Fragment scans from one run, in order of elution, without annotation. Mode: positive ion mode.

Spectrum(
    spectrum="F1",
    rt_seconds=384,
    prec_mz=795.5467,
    MZ=[795.5442, 90.9758, 456.8225, 667.4842, 758.9930, 594.8629, 454.9077, 500.8379, 216.9353, 676.3748, 733.9214, 422.8512, 390.0572, 495.3414, 746.7751, 200.9538, 86.0952, 268.9381],
    int=[999, 193, 173, 160, 158, 145, 137, 132, 117, 114, 112, 109, 107, 107, 104, 99, 97, 97]
)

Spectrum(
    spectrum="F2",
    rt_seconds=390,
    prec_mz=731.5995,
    MZ=[184.0733, 200.9503, 184.8937, 125.0007, 185.0783, 226.9515, 394.6905, 343.2223, 369.1900, 601.0013, 715.0778, 169.1315, 219.0087, 674.9977, 184.1654, 390.7912, 619.1194, 128.9531],
    int=[999, 196, 168, 132, 118, 116, 100, 87, 72, 65, 63, 54, 50, 49, 48, 48, 47, 43]
)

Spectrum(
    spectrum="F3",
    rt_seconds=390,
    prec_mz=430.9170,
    MZ=[90.9763, 184.8914, 226.9443, 371.2529, 163.1129, 151.0249, 353.2592, 330.9473, 228.9599, 158.9675, 250.8815, 176.9737, 207.1345, 429.3001, 160.0760, 376.2396, 429.2398, 416.1540],
    int=[999, 299, 196, 137, 130, 111, 107, 105, 90, 87, 83, 77, 75, 73, 68, 66, 66, 64]
)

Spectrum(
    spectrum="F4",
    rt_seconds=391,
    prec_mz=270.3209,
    MZ=[270.3171, 158.2013, 186.2236, 103.1314, 218.8676, 85.0990, 233.0445, 83.0895, 166.1670, 95.0833, 97.1039, 155.9520, 215.1096, 199.1474, 249.0812, 231.1460, 147.0626],
    int=[999, 113, 113, 93, 93, 71, 70, 68, 67, 65, 63, 62, 60, 57, 51, 42, 34]
)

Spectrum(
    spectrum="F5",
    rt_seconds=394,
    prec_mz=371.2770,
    MZ=[371.2808, 184.8899, 199.1468, 198.1351, 120.0121, 243.2137, 295.2043, 129.0547, 177.0253, 217.1226, 319.2468, 97.0647, 81.0704, 255.2052, 291.1501, 299.0597, 324.3253, 311.3007],
    int=[999, 195, 150, 110, 105, 103, 101, 92, 92, 92, 92, 90, 83, 83, 81, 81, 76, 74]
)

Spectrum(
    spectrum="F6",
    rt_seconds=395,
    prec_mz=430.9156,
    MZ=[90.9765, 429.3200, 158.9623, 184.8902, 429.2873, 179.9316, 199.9873, 283.1837, 429.2259, 419.1830, 241.0713, 267.0750, 339.0825, 207.1020, 96.0439, 404.1586, 281.8058, 192.1065],
    int=[999, 590, 441, 173, 141, 127, 114, 111, 111, 106, 103, 103, 103, 100, 97, 97, 95, 92]
)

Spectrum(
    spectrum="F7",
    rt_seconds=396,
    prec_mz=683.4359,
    MZ=[683.4337, 200.9520, 226.9519, 456.8475, 218.9191, 592.7610, 254.9041, 557.2810, 257.1393, 475.8698, 600.0813, 348.8756, 681.4758, 592.8016, 680.4670, 75.0441, 411.1649, 168.1360],
    int=[999, 164, 115, 95, 93, 88, 73, 73, 63, 61, 61, 60, 60, 58, 58, 56, 56, 55]
)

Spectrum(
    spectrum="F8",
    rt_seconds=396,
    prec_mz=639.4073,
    MZ=[639.4087, 174.9545, 230.9627, 184.8894, 623.6951, 264.2687, 627.3753, 635.8910, 226.8798, 238.9067, 374.8735, 446.7365, 118.9592, 226.9561, 353.1169, 398.8665, 158.9631, 637.1183],
    int=[999, 169, 113, 110, 104, 90, 90, 80, 77, 77, 73, 71, 68, 66, 66, 66, 64, 64]
)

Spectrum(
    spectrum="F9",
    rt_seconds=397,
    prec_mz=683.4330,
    MZ=[683.4371, 158.9664, 280.8994, 299.0501, 128.9535, 265.0054, 347.7834, 149.0438, 455.2820, 147.1047, 362.9368, 545.2581, 206.9103, 343.9097, 172.9873, 297.1824, 435.0419, 345.2299],
    int=[999, 108, 95, 91, 71, 66, 64, 63, 58, 56, 56, 55, 54, 51, 49, 49, 49, 47]
)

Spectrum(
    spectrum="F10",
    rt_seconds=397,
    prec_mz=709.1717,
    MZ=[184.0742, 707.1699, 709.1694, 185.0754, 87.0989, 336.9222, 320.8649, 292.1512, 137.1036, 277.1535, 368.8901, 505.2645, 225.0671, 200.9497, 706.9930, 608.3637, 86.0978, 90.9766],
    int=[999, 552, 283, 256, 115, 97, 95, 81, 79, 72, 68, 68, 63, 62, 62, 57, 55, 54]
)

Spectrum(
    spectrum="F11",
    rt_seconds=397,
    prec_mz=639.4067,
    MZ=[639.4091, 226.9515, 282.2773, 334.3013, 577.3135, 283.2862, 445.2491, 320.8650, 226.8756, 552.2961, 362.1651, 432.9053, 437.2575, 543.3077, 200.9505, 237.1307, 305.2416, 637.3350],
    int=[999, 174, 141, 103, 96, 95, 84, 83, 81, 79, 76, 72, 72, 72, 71, 71, 71, 69]
)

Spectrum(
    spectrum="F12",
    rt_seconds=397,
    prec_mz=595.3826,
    MZ=[595.3821, 200.9515, 592.4373, 158.9628, 320.8642, 347.7790, 310.9352, 81.0695, 232.0118, 286.0376, 378.9069, 213.0545, 310.3095, 327.2345, 117.0890, 321.8633, 184.8893, 185.8927],
    int=[999, 171, 116, 108, 102, 89, 78, 77, 75, 72, 68, 62, 62, 60, 56, 54, 53, 53]
)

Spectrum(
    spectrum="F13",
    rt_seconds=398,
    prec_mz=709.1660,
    MZ=[184.0731, 707.1658, 709.1748, 185.0752, 200.9539, 226.9444, 707.4881, 86.0969, 216.9356, 336.9318, 209.0209, 628.5216, 314.0104, 410.1888, 573.2175, 571.2628, 140.0679, 302.8973],
    int=[999, 394, 258, 235, 98, 86, 67, 65, 62, 61, 60, 54, 51, 50, 50, 49, 48, 47]
)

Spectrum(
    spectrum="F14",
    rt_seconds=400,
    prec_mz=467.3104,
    MZ=[467.3079, 203.0660, 366.2687, 464.3075, 451.2977, 233.0138, 465.2270, 397.8160, 429.3446, 151.1481, 329.2041, 393.2838, 238.8167, 310.8347, 184.8892, 427.2463, 303.2302, 186.0512],
    int=[999, 87, 86, 86, 84, 80, 80, 76, 72, 70, 68, 68, 60, 58, 49, 49, 47, 43]
)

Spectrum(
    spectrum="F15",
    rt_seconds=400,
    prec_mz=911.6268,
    MZ=[911.6244, 200.9525, 226.9555, 378.9095, 336.9285, 87.1013, 344.2276, 90.9739, 430.9201, 514.8848, 567.6505, 589.1559, 668.9964, 400.9020, 378.8329, 158.9671, 335.2387, 371.0452],
    int=[999, 149, 145, 139, 90, 89, 77, 73, 73, 71, 71, 71, 66, 65, 63, 61, 61, 61]
)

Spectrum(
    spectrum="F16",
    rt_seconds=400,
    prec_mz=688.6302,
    MZ=[688.6265, 226.9496, 355.2605, 158.9637, 184.8887, 200.9533, 686.4672, 125.0998, 429.0209, 359.0276, 455.0071, 455.9762, 643.9843, 140.9681, 685.4453, 367.2080, 348.9046, 329.2084],
    int=[999, 579, 310, 273, 221, 176, 176, 163, 131, 129, 126, 118, 118, 116, 116, 113, 105, 100]
)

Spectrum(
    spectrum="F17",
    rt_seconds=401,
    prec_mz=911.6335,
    MZ=[911.6219, 200.9536, 158.9627, 226.9508, 438.8810, 427.1795, 714.9747, 469.8071, 446.8775, 311.0576, 327.9252, 90.9741, 436.8715, 835.5107, 184.0700, 216.9266, 379.8269, 747.6178],
    int=[999, 310, 285, 227, 152, 120, 120, 114, 112, 107, 105, 100, 100, 98, 96, 94, 94, 94]
)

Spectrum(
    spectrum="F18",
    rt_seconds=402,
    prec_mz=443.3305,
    MZ=[90.9748, 123.0584, 99.0763, 210.8911, 230.9566, 441.2087, 184.8868, 260.8092, 262.8579, 224.1188, 128.9531, 341.1579, 377.2511, 399.2184, 383.3329, 182.8948, 347.1653, 151.0751],
    int=[999, 933, 782, 766, 766, 749, 716, 666, 632, 599, 566, 566, 550, 466, 449, 433, 433, 383]
)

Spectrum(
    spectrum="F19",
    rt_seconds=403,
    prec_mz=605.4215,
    MZ=[200.9510, 605.4200, 264.9314, 487.2906, 602.5916, 203.1272, 274.1313, 297.2834, 562.8701, 228.1333, 336.9277, 167.0712, 158.9603, 418.7446, 147.1153, 349.1356, 191.1648, 157.1234],
    int=[999, 576, 124, 86, 85, 81, 78, 78, 75, 74, 74, 72, 70, 70, 69, 69, 67, 64]
)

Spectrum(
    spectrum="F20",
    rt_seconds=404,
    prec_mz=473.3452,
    MZ=[473.3473, 200.9552, 158.9631, 109.0987, 255.1288, 172.0541, 437.1948, 214.0634, 435.3770, 289.0901, 470.2939, 361.8955, 355.9975, 427.2442, 159.0142, 82.9441],
    int=[999, 268, 69, 62, 59, 54, 50, 48, 45, 44, 41, 34, 32, 31, 30, 26]
)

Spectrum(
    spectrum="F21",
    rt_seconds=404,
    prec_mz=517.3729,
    MZ=[517.3708, 184.8881, 185.1464, 266.2323, 128.9540, 515.5147, 244.8482, 176.0037, 186.8962, 385.8450, 249.1273, 200.9519, 364.2225, 497.3778, 272.8895, 346.7843, 242.9638, 252.8773],
    int=[999, 279, 131, 115, 103, 100, 98, 90, 90, 82, 74, 68, 68, 66, 62, 62, 55, 53]
)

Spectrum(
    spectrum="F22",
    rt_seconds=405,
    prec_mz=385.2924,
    MZ=[385.2961, 252.8813, 184.8884, 306.0826, 314.0753, 383.2713, 99.0822, 297.0970, 158.9572, 80.9483, 383.2101],
    int=[999, 143, 106, 81, 73, 66, 64, 54, 44, 40, 35]
)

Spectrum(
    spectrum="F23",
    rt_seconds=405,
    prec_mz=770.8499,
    MZ=[226.9513, 430.9158, 294.9418, 90.9757, 586.5223, 362.9226, 767.4824, 158.9615, 435.2130, 514.8940, 592.9168, 768.0126, 437.2673, 232.9140, 364.9144, 268.9301, 768.5327, 242.9375],
    int=[999, 258, 243, 204, 202, 197, 179, 174, 171, 151, 151, 151, 143, 135, 115, 110, 110, 107]
)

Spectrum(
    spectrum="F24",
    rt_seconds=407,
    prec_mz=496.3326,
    MZ=[226.9505, 158.9651, 496.3292, 90.9775, 489.7775, 133.1036, 113.0999, 229.0838, 494.2387, 167.1566, 294.8603, 290.9584, 121.0988, 405.3360, 216.9469, 433.3350, 347.7861, 493.7206],
    int=[999, 816, 643, 199, 100, 90, 83, 75, 74, 72, 71, 63, 59, 59, 58, 56, 55, 53]
)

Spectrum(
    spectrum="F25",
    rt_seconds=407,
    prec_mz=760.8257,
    MZ=[184.0742, 226.9513, 158.9647, 216.9219, 200.9508, 690.6229, 362.9261, 688.6430, 233.0230, 352.8962, 217.1885, 758.6604, 301.1138, 420.8498, 432.9643, 478.8583, 689.6220, 617.5716],
    int=[999, 464, 206, 187, 182, 178, 173, 166, 163, 123, 118, 114, 111, 107, 107, 107, 107, 102]
)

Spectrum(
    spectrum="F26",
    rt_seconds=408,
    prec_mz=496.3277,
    MZ=[90.9759, 226.9530, 158.9651, 496.3249, 284.8183, 184.8871, 437.1267, 453.2620, 451.3353, 188.9824, 387.2168, 212.2422, 221.9280, 240.2648, 289.9123, 477.2586, 83.0603, 200.9532],
    int=[999, 911, 465, 116, 114, 97, 95, 92, 83, 73, 71, 66, 66, 62, 62, 57, 55, 54]
)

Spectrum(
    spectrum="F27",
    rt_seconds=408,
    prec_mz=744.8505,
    MZ=[200.9543, 184.0773, 226.9525, 404.9152, 603.5414, 336.9252, 158.9636, 606.5671, 499.1562, 337.8341, 90.9753, 148.9816, 164.0103, 741.5821, 447.7190, 359.8484, 104.1060, 201.9581],
    int=[999, 620, 312, 274, 266, 202, 177, 112, 99, 84, 83, 83, 83, 81, 80, 76, 73, 73]
)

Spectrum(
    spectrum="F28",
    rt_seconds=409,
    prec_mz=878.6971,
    MZ=[878.7040, 336.9312, 200.9495, 472.9010, 226.9518, 404.9192, 404.8469, 742.9657, 90.9762, 469.0821, 722.5278, 184.8923, 630.3199, 294.9314, 309.2012, 310.9312, 622.0762, 788.8370],
    int=[999, 428, 349, 194, 191, 133, 119, 111, 104, 97, 80, 75, 71, 69, 65, 61, 61, 61]
)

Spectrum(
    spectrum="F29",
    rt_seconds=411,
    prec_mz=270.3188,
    MZ=[270.3173, 186.2222, 85.1001, 135.0065, 124.1156, 158.0582, 200.9535, 81.0676, 93.0688, 254.2443, 109.1016],
    int=[999, 282, 86, 61, 53, 52, 44, 37, 31, 28, 27]
)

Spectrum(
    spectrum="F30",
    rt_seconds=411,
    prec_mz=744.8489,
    MZ=[200.9514, 184.0726, 404.9172, 184.8871, 604.5406, 336.9264, 605.5599, 472.9003, 337.9297, 341.3125, 144.0674, 603.5476, 167.1835, 148.0361, 684.4706, 264.2632, 320.8568, 158.9670],
    int=[999, 448, 284, 200, 189, 178, 173, 152, 146, 131, 108, 108, 97, 92, 92, 90, 90, 88]
)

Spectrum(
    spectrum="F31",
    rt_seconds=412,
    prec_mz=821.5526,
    MZ=[184.0742, 821.5538, 689.6230, 185.0762, 90.9776, 688.6267, 774.4300, 226.9519, 550.7461, 174.9553, 431.2751, 610.8522, 140.0651, 598.7791, 242.9420, 430.9287, 771.5038, 344.0315],
    int=[999, 802, 154, 145, 142, 118, 90, 85, 76, 75, 70, 69, 67, 67, 60, 57, 57, 56]
)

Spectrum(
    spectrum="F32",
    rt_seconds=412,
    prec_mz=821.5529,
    MZ=[184.0744, 821.5486, 688.6258, 226.9535, 689.6277, 642.5817, 242.9428, 695.5220, 200.9530, 90.9796, 310.9196, 378.9171, 158.9705, 753.6074, 464.7155, 146.9804, 140.0708, 415.2555],
    int=[999, 476, 118, 117, 85, 66, 57, 54, 54, 50, 49, 49, 46, 46, 46, 45, 43, 42]
)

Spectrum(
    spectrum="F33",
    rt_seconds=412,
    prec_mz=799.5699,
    MZ=[355.2623, 184.0741, 226.9515, 456.8397, 320.8650, 356.2561, 727.5235, 158.9623, 530.8706, 336.9290, 736.3175, 526.9558, 558.9938, 797.3305, 135.0024, 148.1322, 97.0992, 328.9684],
    int=[999, 944, 559, 253, 239, 186, 177, 148, 148, 118, 114, 108, 108, 108, 103, 103, 97, 97]
)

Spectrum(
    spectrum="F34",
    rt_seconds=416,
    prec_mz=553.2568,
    MZ=[553.2577, 550.6312, 551.6285, 419.1895, 90.9766, 158.9669, 238.8959, 226.9537, 80.9513, 201.9569, 216.9224, 300.8407, 371.1570, 376.8195, 390.2672, 239.0928, 468.2866, 551.2225],
    int=[999, 228, 176, 158, 126, 103, 56, 53, 49, 48, 48, 45, 45, 44, 44, 43, 42, 42]
)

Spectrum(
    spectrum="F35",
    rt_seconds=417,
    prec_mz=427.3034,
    MZ=[427.3029, 158.9640, 90.9770, 226.9466, 425.2854, 115.0797, 120.0859, 295.0778, 319.2973, 151.0208, 156.1361, 283.2513, 217.9149, 225.2744, 244.8449, 249.1089, 177.9118, 371.2762],
    int=[999, 764, 656, 302, 136, 94, 79, 78, 78, 72, 72, 58, 55, 54, 48, 46, 45, 45]
)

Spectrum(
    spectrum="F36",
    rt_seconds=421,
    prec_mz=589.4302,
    MZ=[589.4340, 587.5480, 252.8778, 320.8665, 184.8864, 90.9767, 342.1473, 453.2614, 247.1304, 149.0148, 201.0434, 355.0111, 158.9643, 250.1743, 336.3187, 579.0247, 200.9529, 587.6330],
    int=[999, 701, 359, 266, 184, 160, 81, 81, 74, 73, 71, 68, 66, 65, 63, 63, 60, 60]
)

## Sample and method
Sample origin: Prevotella bivia
Instrument: maXis
Sample: strain: Prevotella bivia DNF00650; time: 72 h anaerobic incubation; material: bacterial culture; method: polar C18 reverse phase, positive ESI, maXis Q-ToF; extract: methanol; medium: fecal culture medium with bile salts
Title: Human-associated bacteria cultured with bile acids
